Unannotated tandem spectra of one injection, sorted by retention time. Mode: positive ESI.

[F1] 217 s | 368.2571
144.1050 [100];
274.0885 [75];
318.1580 [70];
99.0811 [70];
273.1700 [64];
291.7887 [64];
301.7446 [62];
341.1291 [61];
200.1430 [60];
185.1302 [59];
304.1625 [59];
156.0736 [58];
320.0641 [58];
154.1255 [57];
208.1186 [57];
227.0432 [57];
304.8328 [56];
173.1295 [55];
306.7992 [55];
283.1238 [54];
253.0363 [52];
304.8814 [52];
319.1782 [52];
115.0780 [51];
155.0886 [51];
264.9048 [51];
269.1195 [51];
169.1435 [50];
263.9307 [50]

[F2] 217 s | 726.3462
185.1647 [100];
229.1533 [94];
726.3424 [81];
214.1653 [60];
367.1733 [60];
723.3434 [53];
213.1600 [47];
392.1866 [44];
437.7462 [43];
659.6267 [43];
329.1537 [42];
639.8226 [42];
593.0280 [41];
570.3397 [40];
638.1323 [39];
391.6744 [38];
420.7139 [38];
460.2554 [37];
317.2150 [37];
631.3733 [36];
648.2521 [36];
562.3261 [35];
594.2330 [35];
132.0998 [35];
301.2159 [35];
364.1706 [35];
371.2306 [35];
648.8198 [34];
284.1465 [34];
456.2742 [34];
476.1713 [34];
652.6630 [34];
429.6517 [33];
485.2429 [33];
587.2620 [33];
633.3251 [33]

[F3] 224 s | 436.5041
186.1224 [100];
129.1024 [69];
120.0819 [50];
314.1880 [43];
430.2088 [42];
226.1168 [34];
215.1412 [31];
386.1818 [29];
243.1488 [28];
321.6720 [26];
406.2067 [26];
226.1219 [26];
321.1403 [25];
196.1231 [25];
422.7451 [24];
316.1773 [23];
358.8955 [23];
173.1347 [23];
328.7747 [23];
129.1183 [23];
171.1163 [23];
277.1878 [23];
426.1606 [23];
361.6531 [22];
402.2534 [22];
234.8887 [22];
381.6561 [22];
181.0987 [22];
270.8854 [22];
386.1928 [22];
251.1025 [21];
312.7997 [21];
385.7886 [21];
227.1331 [21];
228.1661 [21];
259.1063 [21]

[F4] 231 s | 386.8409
223.1079 [100];
110.0716 [74];
332.1284 [73];
311.8852 [58];
166.0842 [54];
337.1598 [48];
363.8137 [47];
327.8911 [46];
235.1206 [44];
286.0582 [43];
336.8943 [43];
369.1411 [43];
375.8194 [43];
293.9787 [42];
297.1024 [42];
376.1937 [42];
284.1494 [41];
372.1361 [41];
308.9188 [40];
305.2039 [40];
306.1512 [40];
381.1431 [40];
217.1112 [39];
340.6734 [39];
336.1519 [39];
375.2023 [39];
245.1899 [38];
314.1281 [38];
315.9100 [38];
295.1386 [38];
367.1352 [38];
329.1140 [37];
170.0584 [36];
243.0878 [36];
377.1555 [36];
182.0829 [35]

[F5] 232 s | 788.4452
528.3118 [100];
302.1376 [72];
544.2587 [65];
362.1984 [54];
415.2263 [53];
303.1360 [52];
648.6982 [51];
281.1782 [51];
467.2912 [51];
268.1702 [50];
295.1537 [50];
529.3038 [49];
758.8868 [49];
630.3785 [48];
311.2213 [46];
187.0769 [45];
635.6813 [45];
641.4044 [45];
217.1054 [44];
504.3041 [44];
726.4466 [44];
416.2315 [44];
537.7668 [44];
155.0956 [43];
244.1315 [42];
395.2154 [42];
506.7742 [42];
183.1479 [41];
455.1971 [41];
473.2357 [41];
644.7555 [41];
230.1666 [40];
341.1585 [40];
528.2192 [39];
318.1089 [39];
436.7432 [39]

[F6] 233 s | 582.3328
247.1454 [100];
219.1494 [33];
120.0814 [26];
248.1470 [24];
237.1247 [20];
129.1029 [18];
318.1880 [13];
473.6861 [12];
558.3287 [11];
471.2809 [11];
507.2447 [10];
448.1463 [10];
138.0953 [10];
264.1442 [10];
489.1965 [10];
140.0834 [10];
211.1433 [9];
363.2141 [9];
228.1368 [9];
557.8328 [9];
274.1610 [9];
331.8890 [9];
430.8159 [9];
104.0489 [9];
214.1275 [9];
301.1607 [9];
201.1156 [9];
408.1062 [9];
408.2027 [9];
528.7545 [9];
136.0797 [9];
389.1969 [8];
468.2700 [8];
471.8038 [8];
220.1528 [8];
229.1529 [8]

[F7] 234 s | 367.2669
118.0896 [100];
314.1512 [91];
171.1129 [86];
116.1091 [83];
268.1442 [78];
167.0812 [74];
120.0859 [72];
143.1163 [71];
158.1162 [68];
260.9195 [68];
288.7844 [59];
315.8604 [58];
286.9913 [57];
318.1801 [55];
281.6990 [54];
321.2545 [54];
208.1186 [50];
274.9293 [50];
112.0958 [49];
304.1625 [48];
226.9412 [47];
359.8878 [47];
173.1262 [47];
262.1619 [47];
245.8594 [46];
194.1215 [45];
217.1444 [45];
303.8953 [45];
331.8890 [45];
138.0860 [44];
157.1054 [44];
290.8953 [44];
333.6680 [43];
355.1314 [43];
188.9571 [42];
300.9052 [42]

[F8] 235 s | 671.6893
263.1408 [100];
323.1712 [46];
212.1423 [33];
264.1389 [21];
325.1698 [20];
394.2091 [20];
585.3278 [16];
408.7176 [16];
303.1776 [15];
367.1878 [15];
471.2444 [15];
514.2747 [15];
649.1646 [15];
440.2439 [14];
367.6921 [14];
342.2349 [14];
612.9765 [14];
630.3586 [14];
548.3176 [13];
429.2125 [13];
558.7922 [13];
669.8120 [13];
296.1701 [13];
462.2634 [13];
516.2761 [13];
629.0800 [13];
215.1422 [13];
233.1214 [13];
243.1410 [13];
490.2322 [13];
665.8736 [13];
244.1035 [12];
266.1177 [12];
356.9113 [12];
386.7312 [12];
434.7434 [12]

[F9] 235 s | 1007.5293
585.3000 [100];
263.1388 [56];
586.3152 [38];
1004.8844 [37];
978.9479 [35];
826.9670 [33];
951.9439 [31];
854.5848 [30];
1007.5142 [28];
676.3228 [27];
704.4124 [27];
951.5632 [27];
720.8232 [26];
914.2118 [26];
632.2637 [26];
969.6113 [26];
1005.5721 [25];
939.6661 [25];
923.4659 [24];
656.3442 [24];
826.3890 [21];
893.5276 [21];
1004.5185 [21];
1006.0013 [21];
856.1739 [20];
579.2881 [20];
516.3348 [20];
701.2889 [20];
524.7806 [19];
586.2816 [19];
492.6890 [18];
896.4323 [18];
1003.3519 [18];
1005.9509 [18];
945.0913 [17];
690.2386 [16]

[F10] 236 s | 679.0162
263.1407 [100];
434.7272 [44];
264.1458 [35];
323.1731 [31];
344.1799 [27];
554.9739 [26];
217.1221 [24];
677.3687 [24];
289.1870 [20];
226.1325 [20];
101.0721 [20];
157.1398 [19];
440.2397 [19];
435.2347 [19];
566.8090 [18];
570.7859 [18];
580.2590 [18];
591.7637 [18];
677.4178 [18];
426.7278 [18];
437.6587 [18];
515.9234 [18];
540.8218 [18];
571.2955 [18];
616.2823 [18];
497.7690 [18];
618.9828 [18];
230.1614 [17];
550.7763 [17];
642.3120 [17];
676.2762 [17];
577.2188 [16];
578.6063 [16];
188.0772 [16];
574.2819 [16];
585.3101 [16]

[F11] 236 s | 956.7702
498.2030 [100];
407.1913 [89];
441.1810 [89];
956.7759 [80];
499.1953 [70];
709.3386 [68];
889.7422 [65];
716.3312 [64];
226.1235 [61];
886.3616 [60];
855.7023 [58];
554.2756 [54];
585.3037 [54];
888.9706 [53];
884.1234 [52];
905.6510 [52];
278.1197 [51];
710.3672 [51];
871.3840 [51];
873.5801 [51];
953.9283 [50];
471.1988 [49];
821.0142 [49];
742.4144 [48];
816.4528 [48];
952.5212 [48];
949.4771 [47];
868.3385 [46];
663.3275 [45];
718.8423 [45];
832.7288 [45];
280.1679 [44];
375.2408 [44];
442.1771 [43];
176.0985 [42];
775.6562 [42]

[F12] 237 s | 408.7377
272.1779 [100];
201.1284 [87];
184.0729 [73];
159.0930 [69];
120.0808 [67];
187.0851 [55];
337.3754 [51];
299.9152 [50];
292.3499 [49];
316.1879 [49];
347.4177 [49];
379.1757 [49];
209.1707 [49];
273.8546 [49];
292.9048 [47];
312.0996 [47];
368.8844 [46];
357.1558 [45];
314.9222 [45];
369.1552 [45];
269.1260 [44];
321.1867 [44];
167.1229 [44];
227.1793 [44];
239.1537 [44];
334.6758 [43];
352.8903 [43];
288.1128 [42];
350.8772 [42];
211.1499 [42];
220.9402 [41];
302.9073 [41];
354.1906 [41];
365.8131 [40];
301.1331 [40];
354.6552 [40]

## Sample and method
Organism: Homo sapiens
Mass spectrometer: maXis
Clinical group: cystic fibrosis
Extract: ethyl acetate then methanol
Method: maXis qTOF, positive mode
Material: sputum
Data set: 4y longitudinal
Tags: cystic fibrosis, sputum
